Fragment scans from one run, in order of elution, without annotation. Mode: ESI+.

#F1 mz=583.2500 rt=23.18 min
470.481 7
525.771 37
526.421 100
527.144 41

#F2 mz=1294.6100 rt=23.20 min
974.510 30
975.422 96
976.429 100
977.614 7
1118.869 7
1230.710 5

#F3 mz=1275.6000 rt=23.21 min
525.339 20
526.316 18
527.372 8
581.388 31
582.336 38
583.384 13
637.479 59
638.437 100
639.418 66

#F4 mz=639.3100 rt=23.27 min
393.085 4
394.089 8
395.091 6
526.183 14
527.185 30
582.245 20
583.248 100
639.310 16

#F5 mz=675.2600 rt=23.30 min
184.043 100
265.217 6
326.726 9
335.215 7
357.071 7
476.381 6
479.384 8
487.507 5
508.382 8
533.823 5
534.495 5
545.584 19
546.470 14
550.523 11
562.431 19
563.441 22
576.660 6
577.620 10
602.350 10
609.568 6
613.470 5
614.611 7
615.559 16
616.589 15
617.557 8
619.266 15
637.358 7
638.503 14
639.559 6
642.883 6
647.518 6
656.657 33
657.489 73
658.327 33
665.689 18
666.503 14

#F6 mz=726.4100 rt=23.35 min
90.055 5
132.138 4
184.073 100
581.237 13
606.557 4
627.534 4
637.304 11
659.285 5
699.226 21

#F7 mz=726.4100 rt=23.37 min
184.016 29
363.296 8
409.042 8
525.703 8
537.864 20
565.539 8
595.542 9
614.622 10
627.576 59
628.629 30
637.318 100
638.474 22
639.376 14
640.750 8
652.478 8
659.356 11
663.530 9
665.634 15
666.572 35
667.584 13
668.589 11
676.580 11
677.551 44
678.595 8
682.234 11
687.881 10
690.859 11
691.592 14
692.691 36
694.664 16
697.450 10
699.360 59
702.483 11
707.531 17
708.537 72
709.546 41

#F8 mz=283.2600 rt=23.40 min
143.158 5
157.173 8
171.199 8
183.194 8
185.156 13
199.179 16
213.187 15
227.140 28
237.236 8
247.257 22
265.312 100

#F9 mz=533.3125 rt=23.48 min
265.286 4
309.378 5
377.397 16
378.412 11
419.385 16
420.360 100
421.426 28
460.524 7
473.375 10
475.424 5
477.498 5
483.705 5
487.568 5
497.493 7
514.509 12
515.465 47
516.466 9
517.595 5
524.423 6
525.028 11

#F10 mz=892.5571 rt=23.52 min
133.085 4
184.073 10
256.263 16
393.085 5
525.178 23
581.240 100
637.303 31

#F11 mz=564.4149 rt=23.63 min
480.397 100
481.152 6
508.407 45
546.471 5

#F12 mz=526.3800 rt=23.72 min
184.068 21
185.049 9
186.065 5
469.239 12
470.222 46
507.480 43
508.447 100
509.360 6

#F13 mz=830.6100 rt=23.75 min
95.085 4
133.085 14
184.073 6
283.263 4
309.278 98
310.281 100
311.284 50

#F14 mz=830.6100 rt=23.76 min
309.318 23
310.298 27
311.305 13
812.923 10
813.722 100

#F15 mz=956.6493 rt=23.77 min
111.044 5
133.086 9
155.070 5
171.138 100
199.168 8
227.200 93
309.278 64

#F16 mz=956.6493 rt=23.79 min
227.153 35
309.291 42
895.862 4
938.771 11
939.743 100

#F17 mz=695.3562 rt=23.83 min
184.002 21
283.295 12
311.310 39
445.453 10
455.299 17
519.431 7
564.551 7
582.846 14
592.545 7
594.591 17
595.502 10
603.612 7
605.658 10
615.312 6
618.614 7
619.516 8
621.669 9
622.709 6
633.376 8
634.729 10
635.508 43
636.586 16
637.606 19
639.465 35
645.659 8
649.436 20
651.764 10
659.541 11
660.609 18
661.642 11
662.586 9
676.685 36
677.610 65
678.614 100
686.459 13
687.136 48

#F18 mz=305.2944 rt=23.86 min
109.094 6
123.160 12
135.107 12
137.182 5
149.152 14
151.111 11
165.167 9
175.167 5
179.165 17
189.214 4
191.212 7
193.211 6
203.158 8
217.234 7
221.263 12
235.239 7
249.267 9
259.321 59
269.195 10
287.259 100
288.109 6

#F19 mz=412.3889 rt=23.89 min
123.159 4
139.052 4
140.088 5
141.047 5
186.210 4
196.228 5
214.226 4
239.172 9
267.301 8
269.242 10
273.165 4
293.112 4
310.354 5
323.396 5
324.371 6
334.371 5
338.411 7
339.404 9
352.360 11
353.344 5
354.366 16
355.308 5
356.311 11
364.378 5
369.361 5
376.436 9
380.391 5
393.392 27
394.371 100
395.357 58
396.248 5

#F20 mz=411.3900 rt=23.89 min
95.085 57
109.101 97
123.117 100
138.128 45
149.060 65
162.853 32
260.868 36
327.078 69
337.771 30
355.204 53
375.328 55
393.272 41

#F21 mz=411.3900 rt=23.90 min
267.269 4
293.329 5
299.286 4
327.360 4
339.419 7
351.373 12
353.409 7
355.217 19
365.426 11
367.417 4
369.359 11
375.371 14
383.437 6
392.285 4
393.413 100

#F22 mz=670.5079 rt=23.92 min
283.323 44
614.380 10
652.659 5
653.582 100

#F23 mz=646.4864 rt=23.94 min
422.285 6
475.421 11
492.445 8
517.436 8
518.444 11
534.427 100
541.494 12
574.572 4
599.556 20
628.416 5
631.552 21

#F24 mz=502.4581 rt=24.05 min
140.143 25
251.198 3
277.213 1
363.323 14
389.338 6
390.333 18
391.336 1
502.458 100

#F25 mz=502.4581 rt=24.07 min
140.144 7
363.384 44
389.449 9
390.395 100
391.090 6

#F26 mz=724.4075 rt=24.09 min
283.278 6
309.283 94
310.308 100
364.360 6
441.417 7
539.463 6
546.429 8
589.641 6
599.391 8
600.700 7
612.657 6
625.680 26
626.667 15
637.601 10
649.508 5
656.525 7
661.606 16
663.537 14
664.431 14
665.506 19
666.556 15
667.617 9
668.553 6
675.603 21
679.526 10
680.697 6
688.643 18
689.512 24
690.610 21
692.087 15
704.808 6
705.702 13
706.585 69
707.642 47
715.355 7
716.226 9

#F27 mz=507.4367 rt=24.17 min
283.183 31
395.339 100
448.353 5
489.406 11

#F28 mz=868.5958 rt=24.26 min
171.138 97
199.169 9
227.200 100
309.278 10

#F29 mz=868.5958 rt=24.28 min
199.084 5
227.178 100
309.308 14
487.459 4
683.778 4
851.629 76

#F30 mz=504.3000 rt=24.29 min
140.154 6
363.408 17
364.407 43
365.380 6
377.270 4
390.433 41
391.407 100
392.417 14
443.326 74
444.022 5
461.327 61
486.387 14

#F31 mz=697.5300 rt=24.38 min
133.086 14
309.278 90
310.281 100

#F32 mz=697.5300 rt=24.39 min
309.328 43
310.308 30
679.612 64
680.571 100

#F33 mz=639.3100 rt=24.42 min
393.085 4
394.089 8
395.091 7
526.183 15
527.186 31
582.245 22
583.248 100
639.311 18

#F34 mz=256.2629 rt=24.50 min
137.118 6
158.104 5
167.066 5
172.220 8
179.217 5
186.221 6
203.201 27
221.242 55
228.237 24
238.114 58
239.196 100

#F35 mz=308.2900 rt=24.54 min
83.086 20
97.101 23
111.134 21
124.165 5
125.111 15
138.152 9
147.038 8
150.144 4
152.175 15
154.129 11
161.168 6
164.118 15
166.135 15
168.140 39
175.146 5
178.096 21
180.112 13
182.141 22
189.162 5
192.140 22
194.169 27
206.247 27
208.176 22
209.183 18
210.060 4
220.217 25
234.246 17
248.219 7
273.179 7
290.255 100
291.308 10

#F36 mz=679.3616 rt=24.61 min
184.073 100
185.076 11
309.278 18

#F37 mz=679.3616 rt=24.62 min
184.056 100
185.023 7
309.275 61
423.392 7
441.425 4
491.393 11
505.459 8
619.579 4
620.813 6
621.553 15
635.546 4
647.399 5
660.583 21
661.555 49
662.618 23

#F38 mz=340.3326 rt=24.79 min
266.326 7
267.286 100
280.342 39
294.259 7
295.270 5
298.307 33
304.262 7
312.353 67
322.328 64
323.341 9

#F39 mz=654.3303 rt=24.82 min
133.085 12
134.089 5
140.143 21
283.261 8
309.278 72
310.281 100
311.285 75
389.288 21
485.384 9
486.427 26
501.414 18
515.429 9
542.440 41
582.521 20
597.509 7
639.541 9

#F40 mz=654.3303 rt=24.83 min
309.339 13
310.288 19
311.276 8
486.565 6
501.472 5
542.497 18
635.625 5
636.540 56
637.438 100

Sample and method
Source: Homo sapiens
MS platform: LTQ Orbitrap Velos
Material: primary lung fibroblasts
Treatment: mock infection (control)
Time: 48 h
Method: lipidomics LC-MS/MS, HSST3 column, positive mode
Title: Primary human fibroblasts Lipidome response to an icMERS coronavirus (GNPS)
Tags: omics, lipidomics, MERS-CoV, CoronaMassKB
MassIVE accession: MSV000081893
